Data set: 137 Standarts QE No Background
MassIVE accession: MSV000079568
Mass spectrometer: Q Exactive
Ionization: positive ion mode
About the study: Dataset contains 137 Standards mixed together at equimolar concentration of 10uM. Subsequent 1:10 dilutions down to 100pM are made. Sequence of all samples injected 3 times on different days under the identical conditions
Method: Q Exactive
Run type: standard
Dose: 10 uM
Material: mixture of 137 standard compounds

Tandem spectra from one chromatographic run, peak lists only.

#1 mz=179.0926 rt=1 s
95.0608: 0.189
137.0822: 1.000
179.0927: 0.169

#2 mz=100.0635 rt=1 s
82.0739: 0.072
83.0860: 0.143
85.0401: 1.000
100.0639: 0.086

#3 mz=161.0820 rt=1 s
79.0296: 0.068
92.0500: 0.059
93.0452: 0.339
94.0404: 0.028
95.0608: 0.120
96.0448: 0.168
105.0703: 0.041
107.0608: 0.045
108.0559: 0.040
111.0557: 0.061
117.0699: 0.029
119.0606: 0.161
119.0857: 0.031
120.0558: 0.667
121.0636: 0.197
133.0650: 0.069
134.0715: 0.146
161.0820: 1.000

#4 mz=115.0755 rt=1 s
79.0547: 0.150
97.0288: 0.050
97.0652: 1.000
97.1017: 0.109
115.0756: 0.560

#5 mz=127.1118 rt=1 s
81.0704: 0.221
85.0653: 0.081
109.0649: 0.094
109.1014: 1.000
127.1117: 0.122

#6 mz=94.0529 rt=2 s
76.0410: 0.032
92.0579: 0.059
94.0530: 1.000

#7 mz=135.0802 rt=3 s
79.0548: 0.396
91.0550: 0.049
93.0450: 0.214
93.0704: 0.301
94.0531: 0.168
95.0496: 0.341
105.0703: 0.049
107.0494: 0.722
107.0858: 0.976
117.0702: 0.041
119.0854: 0.137
135.0802: 1.000

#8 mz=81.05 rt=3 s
79.0548: 1.000

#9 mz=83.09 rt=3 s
83.0246: 0.018
83.0497: 1.000
83.0606: 0.167
83.0861: 0.328

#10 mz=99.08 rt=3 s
79.0548: 0.205
81.0704: 1.000
99.0808: 0.324

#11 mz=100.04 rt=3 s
82.0737: 0.080
83.0860: 0.111
85.0401: 1.000
100.0396: 0.115

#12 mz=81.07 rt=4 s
79.0547: 0.632
81.0704: 1.000

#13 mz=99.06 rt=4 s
79.0547: 0.208
81.0704: 1.000

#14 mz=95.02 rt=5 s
77.0390: 0.007
79.9933: 0.011
93.0703: 0.059
95.0165: 1.000

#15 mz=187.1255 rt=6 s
83.0858: 0.189
88.0220: 1.000
131.0857: 0.056
187.1262: 0.750

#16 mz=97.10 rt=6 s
79.0548: 1.000
95.0486: 0.135
97.1014: 0.307

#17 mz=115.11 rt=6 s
79.0549: 0.049
97.0652: 1.000

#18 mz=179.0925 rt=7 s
95.0607: 0.190
137.0821: 1.000
179.0927: 0.151

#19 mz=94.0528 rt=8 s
79.0547: 0.068
84.0756: 0.032
94.0529: 1.000

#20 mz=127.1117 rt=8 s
79.0548: 0.052
81.0704: 0.245
85.0595: 0.055
85.0652: 0.094
109.0649: 0.097
109.1014: 1.000
127.1117: 0.131

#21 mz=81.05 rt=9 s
79.0548: 1.000

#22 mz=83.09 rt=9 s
83.0496: 1.000
83.0606: 0.171
83.0860: 0.333

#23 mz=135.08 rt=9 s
79.0547: 0.349
91.0548: 0.060
93.0450: 0.046
93.0703: 0.224
94.0526: 0.044
95.0495: 0.274
107.0494: 0.600
107.0858: 1.000
109.0649: 0.045
117.0698: 0.047
119.0858: 0.050
135.0802: 0.836

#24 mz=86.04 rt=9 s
84.4484: 0.021
86.0373: 0.214
86.0435: 1.000

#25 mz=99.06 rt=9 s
77.9993: 0.087
80.9455: 0.047
81.0704: 0.071
87.0045: 0.642
88.0047: 1.000
90.9481: 0.077
96.0098: 0.049
97.0099: 0.398

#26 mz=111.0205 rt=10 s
78.9993: 0.047
87.0044: 0.075
88.0047: 1.000
97.0099: 0.431

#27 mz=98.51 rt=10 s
77.9992: 0.134
80.9456: 0.058
87.0045: 1.000
90.9483: 0.056
96.0097: 0.107

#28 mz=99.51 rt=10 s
80.9456: 0.062
81.0704: 0.076
86.0041: 0.092
88.0047: 1.000
97.0100: 0.304

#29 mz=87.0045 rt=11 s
77.9994: 0.313
85.0075: 0.046
87.0046: 1.000

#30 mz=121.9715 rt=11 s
80.9456: 0.850
98.9559: 0.232
116.9663: 1.000

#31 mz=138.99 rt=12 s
79.9494: 0.259
97.9597: 0.104
115.9702: 1.000
116.9725: 0.044
121.0285: 0.114

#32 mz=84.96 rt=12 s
84.9602: 1.000
85.0288: 0.100
85.0511: 0.017
85.0652: 0.083

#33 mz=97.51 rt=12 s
76.9984: 0.419
77.0025: 0.067
79.0218: 0.088
79.0548: 0.208
79.9494: 0.296
86.0038: 1.000
86.0073: 0.728
88.9530: 0.068
90.9481: 0.698
95.0094: 0.339

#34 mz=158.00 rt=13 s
78.9976: 0.113
97.0079: 0.275
102.0917: 0.050
106.9922: 0.930
125.0025: 1.000

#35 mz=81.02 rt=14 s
79.0547: 0.143
81.0175: 1.000

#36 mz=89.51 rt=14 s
77.9993: 0.248
87.0045: 1.000

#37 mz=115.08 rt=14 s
78.9502: 0.102
90.9480: 0.156
91.9486: 0.123
97.0651: 1.000

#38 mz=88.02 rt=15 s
76.9989: 0.272
79.0182: 0.084
86.0033: 1.000
88.0222: 0.306

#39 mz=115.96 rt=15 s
75.0266: 0.908
88.0761: 0.042
92.9486: 0.187
93.0370: 1.000
98.0689: 0.046

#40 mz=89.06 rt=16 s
77.9993: 0.221
87.0045: 1.000

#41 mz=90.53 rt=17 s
79.0184: 0.580
87.0046: 0.140
88.0047: 1.000
88.0236: 0.202

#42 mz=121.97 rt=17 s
80.9456: 0.819
98.9559: 0.208
116.9663: 1.000

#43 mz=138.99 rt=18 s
79.9494: 0.288
97.9597: 0.129
115.9701: 1.000
121.0285: 0.100

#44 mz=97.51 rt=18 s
76.9985: 0.527
78.9505: 0.058
79.0218: 0.055
79.0549: 0.077
79.9494: 0.317
86.0032: 1.000
86.0074: 0.271
90.9482: 0.542
95.0093: 0.090

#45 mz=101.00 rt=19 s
82.0116: 0.063
82.9424: 0.114
83.0496: 1.000
89.0023: 0.151

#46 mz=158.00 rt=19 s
78.9976: 0.131
97.0080: 0.276
102.0915: 0.043
106.9922: 0.912
111.9685: 0.054
125.0026: 1.000
158.0032: 0.060

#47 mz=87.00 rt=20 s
77.9994: 1.000
85.0072: 0.719

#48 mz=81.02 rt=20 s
79.0183: 0.008
79.0548: 0.146
81.0175: 1.000

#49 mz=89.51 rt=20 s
77.9993: 0.211
87.0045: 1.000

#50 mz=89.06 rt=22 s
77.9993: 0.181
87.0045: 1.000

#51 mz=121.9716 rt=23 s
80.9456: 0.800
98.9559: 0.212
116.9663: 1.000

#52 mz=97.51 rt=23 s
76.0892: 0.046
76.9986: 0.602
78.9503: 0.089
79.0219: 0.099
79.0546: 0.092
79.9495: 0.358
86.0034: 1.000
88.9534: 0.080
90.9481: 0.542
95.0095: 0.245

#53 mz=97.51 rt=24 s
76.9984: 0.539
78.9505: 0.048
79.0217: 0.076
79.0547: 0.072
79.9492: 0.292
86.0042: 1.000
86.0074: 0.237
88.9532: 0.062
90.9481: 0.405
95.0093: 0.243

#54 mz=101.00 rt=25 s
82.9425: 0.095
83.0497: 1.000
89.0026: 0.116
101.0031: 0.050

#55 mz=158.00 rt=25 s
78.9975: 0.125
97.0080: 0.270
102.0916: 0.046
106.9922: 0.830
111.9685: 0.054
125.0025: 1.000
158.0028: 0.054

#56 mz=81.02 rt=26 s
79.0548: 0.126
81.0176: 1.000

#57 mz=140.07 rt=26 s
80.9456: 0.541
98.9559: 0.214
116.9664: 1.000
140.0681: 0.041

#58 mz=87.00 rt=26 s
77.9993: 1.000

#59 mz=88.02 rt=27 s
76.9987: 0.594
79.0183: 0.507
84.0686: 0.077
86.0042: 1.000
88.0223: 0.476

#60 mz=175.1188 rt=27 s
112.0871: 0.054
116.0707: 0.486
130.0975: 0.189
157.1083: 0.046
158.0922: 0.206
175.1188: 1.000
